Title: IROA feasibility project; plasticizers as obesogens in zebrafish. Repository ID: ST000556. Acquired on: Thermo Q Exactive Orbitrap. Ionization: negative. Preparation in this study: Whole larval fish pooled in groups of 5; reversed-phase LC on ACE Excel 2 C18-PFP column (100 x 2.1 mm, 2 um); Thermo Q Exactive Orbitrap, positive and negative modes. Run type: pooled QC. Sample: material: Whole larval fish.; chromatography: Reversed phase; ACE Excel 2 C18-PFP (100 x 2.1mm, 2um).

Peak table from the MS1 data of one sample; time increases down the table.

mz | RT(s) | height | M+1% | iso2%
264.161 | 903 | 1.5e4 | - | -
299.260 | 905 | 2.8e4 | 24 | -
297.244 | 905 | 6.4e4 | 16 | -
162.839 | 905 | 5.2e4 | - | -
271.228 | 905 | 7.7e4 | 19 | -
92.025 | 906 | 7.8e4 | - | -
91.030 | 907 | 3.5e4 | 13 | -
136.909 | 907 | 2.2e4 | - | -
829.573 | 907 | 1.5e4 | - | -
220.853 | 907 | 2.5e4 | - | -
269.213 | 907 | 5.0e4 | 19 | -
94.980 | 907 | 1.7e4 | - | -
92.025 | 908 | 1.0e5 | 6 | -
170.871 | 908 | 4.0e4 | - | -
92.007 | 910 | 6.5e4 | - | -
879.591 | 910 | 1.9e4 | - | -
344.280 | 910 | 2.5e4 | 22 | -
334.252 | 910 | 1.9e4 | 14 | 32
112.955 | 910 | 1.7e4 | - | -
264.161 | 912 | 2.5e4 | - | -
855.657 | 912 | 2.5e4 | - | -
828.577 | 913 | 3.1e4 | - | -
297.244 | 914 | 2.3e4 | 20 | -
611.160 | 914 | 5.2e4 | 41 | 24
91.030 | 915 | 3.6e4 | - | -
92.007 | 916 | 6.1e4 | - | -
803.562 | 916 | 1.9e4 | - | -
90.999 | 918 | 1.8e4 | - | -
92.928 | 918 | 2.8e4 | - | -
92.007 | 918 | 6.1e4 | - | -
222.850 | 918 | 1.8e4 | - | -
299.259 | 919 | 1.9e4 | - | -
830.652 | 919 | 1.9e4 | - | -
172.868 | 919 | 2.8e4 | - | -
92.025 | 920 | 1.2e5 | - | -
816.572 | 920 | 2.6e4 | - | -
802.558 | 920 | 4.0e4 | - | -
264.161 | 921 | 1.7e4 | - | -
113.017 | 921 | 1.6e4 | - | -
829.641 | 923 | 3.2e4 | - | -
297.244 | 924 | 1.9e4 | 31 | -
91.022 | 925 | 1.8e4 | - | -
122.036 | 925 | 1.9e4 | - | -
163.063 | 925 | 2.3e4 | - | -
220.147 | 926 | 5.9e4 | 14 | -
92.025 | 927 | 1.1e5 | - | -
394.889 | 928 | 1.9e4 | - | -
94.980 | 929 | 1.5e4 | - | -
832.606 | 929 | 3.2e4 | 51 | -
113.018 | 933 | 1.5e4 | - | -
90.999 | 935 | 1.8e4 | - | -
92.007 | 935 | 5.9e4 | - | -
309.147 | 936 | 1.6e4 | - | -
91.030 | 937 | 4.2e4 | - | -
92.025 | 938 | 1.2e5 | - | -
297.244 | 938 | 1.8e4 | - | -
92.928 | 939 | 2.7e4 | - | -
581.138 | 940 | 7.7e4 | 55 | 37
571.111 | 940 | 4.2e4 | 52 | 67
225.025 | 940 | 1.7e4 | - | -
241.055 | 940 | 1.2e5 | 12 | -
91.022 | 940 | 6.6e4 | - | -
297.047 | 940 | 3.1e4 | 26 | 18
224.028 | 940 | 2.9e4 | - | -
285.065 | 940 | 1.9e4 | - | -
316.075 | 940 | 1.6e4 | - | -
92.025 | 943 | 1.3e5 | - | -
893.408 | 943 | 1.5e4 | - | -
90.998 | 945 | 1.6e4 | - | -
92.928 | 946 | 2.8e4 | - | -
295.189 | 947 | 3.7e4 | 14 | -
227.202 | 947 | 1.0e5 | 19 | -
363.176 | 947 | 1.8e4 | - | -
89.024 | 948 | 2.9e4 | - | -
94.924 | 948 | 2.2e4 | - | -
92.007 | 954 | 5.8e4 | - | -
92.025 | 956 | 1.4e5 | - | -
91.022 | 957 | 1.6e4 | - | -
297.244 | 958 | 1.9e4 | 27 | -
457.184 | 959 | 5.9e4 | - | -
458.187 | 960 | 1.7e4 | - | -
253.217 | 964 | 6.5e4 | 20 | -
365.246 | 964 | 3.4e4 | 27 | 35
375.275 | 965 | 2.7e4 | 25 | -
90.998 | 965 | 1.7e4 | - | -
113.017 | 966 | 1.7e4 | - | -
92.025 | 967 | 1.1e5 | - | -
92.025 | 970 | 1.1e5 | - | -
386.197 | 971 | 5.8e4 | 27 | -
550.171 | 973 | 1.6e4 | 36 | 28
523.155 | 973 | 3.1e4 | 48 | 50
109.041 | 973 | 7.4e4 | - | -
145.052 | 973 | 6.4e4 | 7 | -
110.036 | 973 | 3.9e4 | - | -
163.063 | 973 | 3.7e4 | - | -
136.051 | 973 | 3.1e4 | - | -
121.052 | 973 | 3.0e4 | - | -
122.036 | 973 | 2.9e4 | - | -
124.051 | 973 | 2.9e4 | - | -
171.067 | 973 | 2.8e4 | - | -
